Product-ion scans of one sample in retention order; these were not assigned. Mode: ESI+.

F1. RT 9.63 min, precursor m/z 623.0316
289.9449; 4
331.9545; 7
351.9596; 6
353.9560; 4
393.9717; 16
395.9680; 4
413.9771; 11
415.9724; 13
455.9874; 15
457.9818; 4
475.9946; 20
477.9897; 32
540.0065; 82
541.0092; 10
558.0161; 28
623.0327; 100

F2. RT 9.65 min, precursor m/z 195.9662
70.9598; 9
72.9386; 15
88.9691; 7
90.9485; 23
100.9443; 4
101.9493; 3
108.9587; 6
110.0723; 3
111.9857; 11
116.9720; 2
129.9953; 6
130.9635; 8
132.9590; 85
138.0665; 13
140.9552; 3
142.9538; 14
148.9729; 9
150.9694; 100
151.9709; 3
155.9752; 11
168.9807; 18
173.9860; 15

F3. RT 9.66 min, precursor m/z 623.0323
289.9434; 5
291.9378; 3
331.9538; 9
351.9597; 7
353.9555; 4
393.9713; 17
413.9765; 10
415.9729; 12
455.9879; 15
457.9838; 4
475.9939; 18
477.9896; 31
540.0057; 77
541.0084; 9
558.0166; 28
623.0319; 100

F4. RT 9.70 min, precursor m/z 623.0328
287.9485; 4
289.9442; 6
331.9553; 9
351.9602; 8
393.9722; 19
395.9665; 4
413.9773; 15
415.9727; 15
455.9875; 17
457.9836; 4
475.9938; 20
477.9896; 35
478.9871; 5
540.0061; 88
541.0093; 10
558.0165; 35
623.0322; 100

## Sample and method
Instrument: impact HD
Run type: pooled QC
Data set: Mixture of 33 substrates commonly found in diet - Stability test
